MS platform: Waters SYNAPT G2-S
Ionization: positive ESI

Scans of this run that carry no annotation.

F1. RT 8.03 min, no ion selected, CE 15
WEAK (below 10%)	309.2789, 177.1121, 337.1050, 626.5224, 772.5844, 806.5660, 311.2945, 441.2979, 185.0769, 413.2658, 523.5997, 601.5184, 786.5908
MEDIUM (10-30%)	89.0599, 785.5884, 133.0861, 625.5182, 522.5964, 283.2633, 365.1358
STRONG (30-70%)	784.5844
VERY STRONG (above 70% of base peak)	184.0733

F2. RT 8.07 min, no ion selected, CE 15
WEAK (below 10%)	601.5189, 177.1121, 309.2784, 337.1047, 413.2657, 806.5654, 626.5217, 441.2977, 311.2942, 523.6002, 185.0768, 773.5897
MEDIUM (10-30%)	89.0599, 133.0860, 785.5875, 625.5186, 522.5960, 772.5847, 365.1360, 283.2629
STRONG (30-70%)	784.5842
VERY STRONG (above 70% of base peak)	184.0733

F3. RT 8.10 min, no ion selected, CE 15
WEAK (below 10%)	311.2943, 601.5190, 441.2979, 413.2667, 773.5880, 87.0444, 523.6004, 185.0770, 679.5118
MEDIUM (10-30%)	133.0862, 522.5972, 785.5874, 365.1360, 283.2632, 177.1122, 772.5846, 625.5182, 337.1044, 309.2786
STRONG (30-70%)	784.5847, 89.0599
VERY STRONG (above 70% of base peak)	184.0734

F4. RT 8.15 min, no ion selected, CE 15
WEAK (below 10%)	785.5873, 177.1123, 309.2789, 337.1051, 811.6036, 311.2936, 523.6000, 441.2978, 413.2657, 185.0763, 227.2005, 679.5107, 87.0443
MEDIUM (10-30%)	89.0598, 784.5843, 133.0860, 522.5970, 810.5997, 629.5497, 365.1360, 283.2631
VERY STRONG (above 70% of base peak)	184.0733

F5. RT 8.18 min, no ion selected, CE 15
WEAK (below 10%)	89.0599, 785.5889, 133.0860, 629.5507, 811.6053, 522.5968, 731.6060, 185.0767, 365.1364, 283.2634, 834.6006, 86.0965, 177.1125, 309.2787, 630.5535, 337.1044, 806.5671, 311.2942
MEDIUM (10-30%)	784.5851, 810.6006
VERY STRONG (above 70% of base peak)	184.0734

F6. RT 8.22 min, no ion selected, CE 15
WEAK (below 10%)	785.5881, 835.6038, 89.0600, 811.6040, 731.6060, 185.0768, 133.0861, 629.5500, 86.0967, 522.5967, 806.5668, 283.2631
MEDIUM (10-30%)	784.5848, 810.6005, 834.5998
VERY STRONG (above 70% of base peak)	184.0734

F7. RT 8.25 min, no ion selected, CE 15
WEAK (below 10%)	835.6042, 785.5876, 810.6011, 185.0767, 731.6062, 133.0860, 89.0598, 811.6036, 86.0967, 856.5826, 522.5969
MEDIUM (10-30%)	834.6002, 784.5847
VERY STRONG (above 70% of base peak)	184.0734

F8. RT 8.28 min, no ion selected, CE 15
WEAK (below 10%)	785.5873, 810.5993, 89.0599, 185.0765, 133.0859, 856.5823, 734.5685, 731.6053, 836.6063, 86.0967, 522.5972
MEDIUM (10-30%)	834.5998, 835.6035, 784.5847
VERY STRONG (above 70% of base peak)	184.0734

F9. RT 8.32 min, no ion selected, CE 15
WEAK (below 10%)	735.5732, 784.5843, 185.0766, 89.0599, 133.0860, 522.5966, 86.0967, 856.5821, 836.6071, 756.5514, 810.5994, 785.5882
MEDIUM (10-30%)	834.6003, 734.5692, 835.6043
VERY STRONG (above 70% of base peak)	184.0734

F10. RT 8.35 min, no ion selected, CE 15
WEAK (below 10%)	756.5511, 835.6043, 89.0598, 185.0765, 133.0861, 522.5968, 86.0967, 736.5754
MEDIUM (10-30%)	735.5724, 834.6005
STRONG (30-70%)	734.5692
VERY STRONG (above 70% of base peak)	184.0734

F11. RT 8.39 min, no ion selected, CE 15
WEAK (below 10%)	756.5507, 89.0599, 133.0860, 185.0767, 834.6010, 736.5751, 86.0967, 522.5972, 772.5247, 757.5539, 283.2631
MEDIUM (10-30%)	735.5726
STRONG (30-70%)	734.5690
VERY STRONG (above 70% of base peak)	184.0734

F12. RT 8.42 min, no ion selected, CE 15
WEAK (below 10%)	89.0598, 756.5514, 133.0860, 522.5972, 185.0766, 365.1363, 736.5756, 86.0966, 283.2631, 772.5255, 177.1121, 757.5551
MEDIUM (10-30%)	735.5729
STRONG (30-70%)	734.5695
VERY STRONG (above 70% of base peak)	184.0733

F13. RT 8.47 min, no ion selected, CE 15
WEAK (below 10%)	89.0600, 735.5725, 133.0860, 522.5967, 365.1363, 185.0766, 283.2631, 782.5670, 177.1120, 86.0967, 337.1048, 810.6007, 756.5513, 309.2784
MEDIUM (10-30%)	760.5849, 734.5690, 761.5873
VERY STRONG (above 70% of base peak)	184.0733

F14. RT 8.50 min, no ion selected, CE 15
WEAK (below 10%)	782.5664, 89.0599, 185.0767, 133.0860, 762.5909, 734.5696, 86.0967, 522.5972, 798.5403, 783.5712
MEDIUM (10-30%)	761.5884
STRONG (30-70%)	760.5854
VERY STRONG (above 70% of base peak)	184.0734

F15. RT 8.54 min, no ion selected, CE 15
WEAK (below 10%)	782.5673, 762.5912, 185.0769, 783.5702, 86.0968, 798.5412, 89.0600
MEDIUM (10-30%)	761.5884
STRONG (30-70%)	760.5851
VERY STRONG (above 70% of base peak)	184.0735

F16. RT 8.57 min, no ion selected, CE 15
WEAK (below 10%)	782.5665, 762.5910, 185.0766, 783.5699, 86.0968, 798.5404, 599.5012
MEDIUM (10-30%)	761.5882
STRONG (30-70%)	760.5848
VERY STRONG (above 70% of base peak)	184.0735

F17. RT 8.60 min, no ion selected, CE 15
WEAK (below 10%)	762.5910, 185.0764, 783.5695, 86.0967, 599.5004, 798.5406, 184.1295
MEDIUM (10-30%)	761.5883, 782.5665
STRONG (30-70%)	760.5847
VERY STRONG (above 70% of base peak)	184.0737

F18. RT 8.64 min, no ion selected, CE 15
WEAK (below 10%)	762.5914, 783.5698, 86.0967, 185.0769, 599.5007, 798.5411, 723.4933, 124.9999
MEDIUM (10-30%)	782.5670
STRONG (30-70%)	761.5887
VERY STRONG (above 70% of base peak)	184.0735, 760.5851

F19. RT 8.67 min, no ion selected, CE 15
WEAK (below 10%)	762.5909, 185.0769, 783.5702, 86.0968, 599.5008, 798.5404
MEDIUM (10-30%)	761.5886, 782.5668
STRONG (30-70%)	760.5848
VERY STRONG (above 70% of base peak)	184.0735

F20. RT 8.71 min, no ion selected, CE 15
WEAK (below 10%)	782.5671, 185.0773, 762.5911, 783.5698, 86.0967, 599.5010
MEDIUM (10-30%)	761.5889
STRONG (30-70%)	760.5853
VERY STRONG (above 70% of base peak)	184.0735

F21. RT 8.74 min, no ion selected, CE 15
WEAK (below 10%)	762.5912, 185.0765, 783.5703, 264.2686, 560.5013, 86.0967, 798.5399, 599.5007
MEDIUM (10-30%)	761.5881, 782.5665
STRONG (30-70%)	760.5848
VERY STRONG (above 70% of base peak)	184.0735

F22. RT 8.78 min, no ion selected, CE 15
WEAK (below 10%)	782.5670, 786.6003, 560.5013, 811.6042, 185.0766, 264.2685, 762.5909, 86.0967
MEDIUM (10-30%)	761.5879, 810.6000
STRONG (30-70%)	760.5849
VERY STRONG (above 70% of base peak)	184.0735

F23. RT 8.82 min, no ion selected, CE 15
WEAK (below 10%)	760.5856, 832.5829, 786.6009, 185.0767, 812.6076, 649.5168, 86.0967, 761.5887, 833.5866, 651.5342, 787.6043
MEDIUM (10-30%)	811.6044
STRONG (30-70%)	810.6009
VERY STRONG (above 70% of base peak)	184.0736

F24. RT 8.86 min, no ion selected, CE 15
WEAK (below 10%)	832.5825, 812.6071, 786.6005, 185.0766, 649.5166, 833.5861, 86.0967, 184.1295, 848.5566
MEDIUM (10-30%)	811.6042
STRONG (30-70%)	810.6006
VERY STRONG (above 70% of base peak)	184.0738

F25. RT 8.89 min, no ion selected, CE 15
WEAK (below 10%)	832.5829, 812.6075, 786.6013, 185.0766, 649.5165, 833.5867, 86.0967, 184.1295, 787.6040, 848.5565
MEDIUM (10-30%)	811.6049
STRONG (30-70%)	810.6013
VERY STRONG (above 70% of base peak)	184.0738

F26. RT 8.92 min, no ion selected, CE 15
WEAK (below 10%)	786.6010, 832.5826, 812.6073, 185.0765, 787.6041, 833.5862, 649.5167, 86.0967, 184.1294, 848.5567
MEDIUM (10-30%)	811.6044
STRONG (30-70%)	810.6011
VERY STRONG (above 70% of base peak)	184.0736

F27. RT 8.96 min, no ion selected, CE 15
WEAK (below 10%)	832.5825, 787.6031, 812.6062, 185.0766, 833.5860, 649.5164, 86.0967, 848.5566
MEDIUM (10-30%)	811.6035, 786.6002
STRONG (30-70%)	810.6001
VERY STRONG (above 70% of base peak)	184.0735

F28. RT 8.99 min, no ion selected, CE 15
WEAK (below 10%)	787.6034, 832.5823, 812.6066, 185.0767, 605.5502, 89.0598, 86.0966, 133.0860, 833.5854
MEDIUM (10-30%)	811.6035, 786.6002
STRONG (30-70%)	810.6005
VERY STRONG (above 70% of base peak)	184.0734

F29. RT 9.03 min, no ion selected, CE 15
WEAK (below 10%)	787.6033, 89.0599, 133.0860, 185.0770, 760.5845, 832.5809, 605.5503, 283.2635, 522.5972, 495.2657, 311.2943, 177.1118, 812.6071, 86.0969, 836.6154, 365.1363, 808.5822, 337.1047
MEDIUM (10-30%)	786.6005, 811.6038
STRONG (30-70%)	810.6002
VERY STRONG (above 70% of base peak)	184.0734

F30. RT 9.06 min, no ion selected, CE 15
WEAK (below 10%)	283.2629, 760.5851, 787.6038, 522.5963, 495.2653, 365.1360, 311.2941, 177.1122, 337.1043, 185.0769, 413.2661, 309.2789, 761.5872, 685.4357, 441.2972, 832.5815
MEDIUM (10-30%)	810.5995, 786.6010, 89.0598, 133.0860, 811.6035
VERY STRONG (above 70% of base peak)	184.0733

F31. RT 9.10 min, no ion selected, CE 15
WEAK (below 10%)	495.2653, 537.3942, 811.6035, 787.6032, 177.1118, 311.2942, 365.1354, 522.5959, 337.1046, 413.2668, 685.4348, 441.2968, 309.2790, 761.5880, 185.0769
MEDIUM (10-30%)	786.5998, 89.0599, 810.6000, 133.0860, 760.5854, 283.2628
VERY STRONG (above 70% of base peak)	184.0733

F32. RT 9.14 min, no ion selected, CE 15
WEAK (below 10%)	89.0598, 133.0861, 810.5991, 143.0163, 788.6070, 808.5819, 760.5854, 283.2627, 365.1360, 185.0766, 86.0965, 495.2657, 553.3683, 311.2943, 539.3965, 177.1121, 522.5963
MEDIUM (10-30%)	787.6038, 538.3981
STRONG (30-70%)	786.6000, 537.3947
VERY STRONG (above 70% of base peak)	184.0734

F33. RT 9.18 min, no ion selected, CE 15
WEAK (below 10%)	143.0161, 788.6066, 185.0765, 808.5812, 86.0967, 55.0180, 539.3967, 553.3685
MEDIUM (10-30%)	787.6032, 538.3977
STRONG (30-70%)	786.6002, 537.3942
VERY STRONG (above 70% of base peak)	184.0734

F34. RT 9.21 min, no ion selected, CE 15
WEAK (below 10%)	538.3978, 788.6063, 55.0179, 185.0765, 808.5816, 329.2143, 86.0967, 115.0212, 184.1292
MEDIUM (10-30%)	787.6036, 143.0162
STRONG (30-70%)	786.6000, 537.3945
VERY STRONG (above 70% of base peak)	184.0734

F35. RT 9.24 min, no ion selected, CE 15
WEAK (below 10%)	538.3972, 788.6066, 55.0179, 329.2142, 185.0764, 115.0211, 86.0966, 808.5816, 184.1293
MEDIUM (10-30%)	787.6035, 537.3943, 143.0161
STRONG (30-70%)	786.6000
VERY STRONG (above 70% of base peak)	184.0735

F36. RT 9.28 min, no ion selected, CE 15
WEAK (below 10%)	55.0179, 788.6065, 329.2141, 115.0212, 185.0764, 86.0967, 808.5823, 184.1293, 553.3680
MEDIUM (10-30%)	143.0162, 538.3977
STRONG (30-70%)	786.6000, 537.3945, 787.6034
VERY STRONG (above 70% of base peak)	184.0735

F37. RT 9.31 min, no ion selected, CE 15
WEAK (below 10%)	55.0180, 788.6077, 329.2147, 115.0213, 185.0767, 553.3693, 539.3970, 808.5834, 86.0966, 515.4132, 577.5195
MEDIUM (10-30%)	787.6045, 143.0164, 538.3983
STRONG (30-70%)	786.6011, 537.3950
VERY STRONG (above 70% of base peak)	184.0735

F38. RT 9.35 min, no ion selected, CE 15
WEAK (below 10%)	788.6066, 55.0179, 329.2141, 553.3683, 539.3959, 808.5823, 185.0768, 115.0213, 89.0599, 86.0967, 627.5341, 577.5190, 133.0860
MEDIUM (10-30%)	787.6031, 538.3979, 143.0162
STRONG (30-70%)	786.6002, 537.3943
VERY STRONG (above 70% of base peak)	184.0734

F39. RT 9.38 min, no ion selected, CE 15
WEAK (below 10%)	89.0599, 788.6066, 808.5815, 133.0861, 553.3693, 551.3287, 768.5530, 663.4532, 539.3967, 283.2631, 607.3904, 685.4351
MEDIUM (10-30%)	787.6042, 627.5346, 538.3983, 628.5381, 495.2658, 341.3049, 143.0161
STRONG (30-70%)	786.6005, 537.3947
VERY STRONG (above 70% of base peak)	184.0734

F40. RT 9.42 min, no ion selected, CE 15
WEAK (below 10%)	685.4354, 663.4536, 607.3914, 439.2029, 342.3083, 89.0598, 133.0859, 496.2688, 790.5347, 327.0776
MEDIUM (10-30%)	768.5535, 495.2656, 537.3950, 787.6035, 769.5566, 551.3286, 629.5409
STRONG (30-70%)	184.0733, 628.5378, 341.3049, 786.6002
VERY STRONG (above 70% of base peak)	627.5345

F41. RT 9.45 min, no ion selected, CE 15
WEAK (below 10%)	629.5413, 342.3084, 786.6009, 790.5355, 551.3282, 663.4534, 607.3912, 439.2030, 327.0781, 685.4355, 496.2689, 770.5606, 649.5165, 787.6041
MEDIUM (10-30%)	768.5537, 184.0733, 769.5570, 495.2658
STRONG (30-70%)	628.5381, 341.3051
VERY STRONG (above 70% of base peak)	627.5347

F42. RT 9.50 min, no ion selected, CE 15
WEAK (below 10%)	629.5416, 342.3089, 495.2660, 790.5356, 184.0735, 770.5598
MEDIUM (10-30%)	768.5539, 769.5570
STRONG (30-70%)	628.5383, 341.3053
VERY STRONG (above 70% of base peak)	627.5350

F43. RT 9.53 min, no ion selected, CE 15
WEAK (below 10%)	629.5417, 342.3087, 790.5361, 184.0734, 495.2661, 770.5600, 649.5164, 791.5388
MEDIUM (10-30%)	768.5540, 769.5569
STRONG (30-70%)	628.5385, 341.3053
VERY STRONG (above 70% of base peak)	627.5354

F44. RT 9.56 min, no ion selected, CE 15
WEAK (below 10%)	629.5410, 184.0734, 342.3085, 790.5355, 495.2659, 89.0598, 133.0859, 770.5600, 649.5164, 791.5386, 812.5168
MEDIUM (10-30%)	768.5540, 769.5571
STRONG (30-70%)	628.5378, 341.3049
VERY STRONG (above 70% of base peak)	627.5347

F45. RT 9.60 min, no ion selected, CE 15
WEAK (below 10%)	629.5412, 283.2631, 342.3084, 790.5343, 311.2943, 786.6001, 365.1365, 177.1124, 551.3287, 663.4526, 685.4354, 607.3906, 337.1047
MEDIUM (10-30%)	768.5534, 184.0737, 89.0599, 769.5564, 133.0860, 495.2658
STRONG (30-70%)	628.5382, 341.3049
VERY STRONG (above 70% of base peak)	627.5347

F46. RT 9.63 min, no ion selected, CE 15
MEDIUM (10-30%)	311.2947, 768.5532, 365.1357, 177.1122, 786.6000, 685.4351, 337.1049, 309.2789, 551.3287, 663.4531, 607.3918, 441.2971, 413.2661, 769.5546
STRONG (30-70%)	184.0734, 89.0599, 133.0859, 628.5376, 341.3049, 495.2658, 283.2627
VERY STRONG (above 70% of base peak)	627.5342

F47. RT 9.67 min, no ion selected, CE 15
MEDIUM (10-30%)	786.6008, 441.2968, 628.5378, 341.3057, 522.5969, 663.4539, 607.3906, 105.0700
STRONG (30-70%)	627.5341, 283.2629, 495.2656, 311.2940, 365.1360, 177.1121, 309.2781, 337.1047, 685.4361, 551.3274, 413.2666
VERY STRONG (above 70% of base peak)	184.0732, 89.0599, 133.0860

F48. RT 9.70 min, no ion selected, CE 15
MEDIUM (10-30%)	413.2664, 627.5340, 551.3281, 663.4528, 522.5960, 786.6022, 607.3909, 439.2035, 87.0443, 550.6278
STRONG (30-70%)	283.2628, 365.1363, 495.2652, 311.2943, 177.1122, 337.1048, 309.2784, 685.4358, 441.2975
VERY STRONG (above 70% of base peak)	89.0599, 133.0861, 184.0734

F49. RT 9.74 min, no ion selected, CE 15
MEDIUM (10-30%)	663.4527, 413.2661, 607.3911, 522.5967, 441.2977, 87.0442, 550.6279, 439.2030, 627.5353, 105.0699
STRONG (30-70%)	283.2632, 495.2658, 311.2942, 365.1354, 177.1122, 337.1050, 685.4343, 309.2789, 551.3279
VERY STRONG (above 70% of base peak)	89.0598, 133.0861, 184.0734

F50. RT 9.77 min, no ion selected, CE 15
MEDIUM (10-30%)	663.4537, 607.3914, 551.3282, 522.5962, 87.0442, 105.0700, 550.6282, 227.2008
STRONG (30-70%)	283.2630, 365.1365, 311.2945, 495.2661, 177.1120, 309.2787, 337.1049, 413.2665, 685.4360, 441.2979, 603.5350
VERY STRONG (above 70% of base peak)	89.0599, 133.0861, 184.0735

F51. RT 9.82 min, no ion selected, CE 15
MEDIUM (10-30%)	812.6169, 177.1118, 337.1046, 309.2784, 685.4359, 551.3282, 413.2661, 522.5971, 663.4531, 813.6187, 607.3901, 550.6280, 441.2968
STRONG (30-70%)	89.0599, 133.0861, 604.5377, 311.2942, 283.2630, 365.1358, 495.2660
VERY STRONG (above 70% of base peak)	184.0733, 603.5344

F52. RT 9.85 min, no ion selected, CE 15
WEAK (below 10%)	365.1356, 744.5541, 177.1122, 309.2789, 605.5423, 337.1050, 551.3283, 185.0769, 834.5972, 441.2980, 685.4359
MEDIUM (10-30%)	604.5378, 813.6191, 89.0599, 133.0862, 283.2631, 311.2941, 495.2657, 836.6157
STRONG (30-70%)	603.5350, 812.6163
VERY STRONG (above 70% of base peak)	184.0734

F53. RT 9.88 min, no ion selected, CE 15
WEAK (below 10%)	89.0599, 836.6147, 834.5978, 133.0861, 814.6219, 744.5540, 185.0767, 283.2631, 311.2941, 495.2654, 837.6180, 605.5416, 835.6008, 86.0968, 850.5715, 365.1359, 651.5314
MEDIUM (10-30%)	813.6196, 604.5378
STRONG (30-70%)	812.6165, 603.5346
VERY STRONG (above 70% of base peak)	184.0734

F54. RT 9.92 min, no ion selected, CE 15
WEAK (below 10%)	604.5382, 834.5984, 814.6232, 836.6141, 185.0768, 89.0600, 133.0861, 835.6010, 850.5725, 86.0966, 651.5319, 837.6176
MEDIUM (10-30%)	813.6195, 603.5350
STRONG (30-70%)	812.6165
VERY STRONG (above 70% of base peak)	184.0734

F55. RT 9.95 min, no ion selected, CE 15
WEAK (below 10%)	834.5983, 814.6229, 185.0766, 836.6152, 604.5380, 835.6018, 89.0600, 133.0860, 850.5725, 651.5316, 86.0966
MEDIUM (10-30%)	603.5346
STRONG (30-70%)	812.6168, 813.6201
VERY STRONG (above 70% of base peak)	184.0734

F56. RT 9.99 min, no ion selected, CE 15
WEAK (below 10%)	834.5988, 814.6230, 603.5350, 89.0599, 185.0767, 133.0862, 835.6022, 836.6132, 850.5726, 651.5325, 86.0968, 283.2631
STRONG (30-70%)	812.6167, 813.6199
VERY STRONG (above 70% of base peak)	184.0735

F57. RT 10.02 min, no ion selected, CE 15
WEAK (below 10%)	834.5978, 89.0599, 814.6227, 133.0861, 185.0767, 283.2634, 835.6008, 311.2942, 850.5725, 365.1363, 495.2658, 86.0967, 836.6142, 651.5326, 603.5350, 550.6285, 177.1122, 337.1052, 309.2785
MEDIUM (10-30%)	813.6196
STRONG (30-70%)	812.6168
VERY STRONG (above 70% of base peak)	184.0733

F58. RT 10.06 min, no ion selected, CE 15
WEAK (below 10%)	834.5982, 495.2660, 283.2631, 311.2948, 814.6229, 177.1122, 365.1358, 550.6287, 309.2788, 337.1047, 185.0767, 441.2979, 413.2660, 685.4352, 850.5720, 835.6005, 551.3284
MEDIUM (10-30%)	89.0600, 133.0861
STRONG (30-70%)	812.6168, 813.6198
VERY STRONG (above 70% of base peak)	184.0735

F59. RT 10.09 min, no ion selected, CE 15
WEAK (below 10%)	685.4350, 413.2658, 551.3292, 441.2979, 834.5981, 522.5970, 87.0443, 663.4531, 814.6200
MEDIUM (10-30%)	813.6200, 283.2629, 365.1362, 550.6284, 311.2940, 495.2649, 177.1123, 309.2785, 337.1049
STRONG (30-70%)	812.6159, 89.0599, 133.0860
VERY STRONG (above 70% of base peak)	184.0734

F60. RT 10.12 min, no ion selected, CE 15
MEDIUM (10-30%)	813.6185, 177.1120, 337.1049, 309.2788, 685.4350, 413.2661, 441.2977, 551.3280, 663.4526, 522.5964, 607.3899, 87.0443, 551.6320
STRONG (30-70%)	133.0861, 89.0599, 812.6152, 365.1360, 283.2634, 311.2945, 495.2662, 550.6288
VERY STRONG (above 70% of base peak)	184.0736
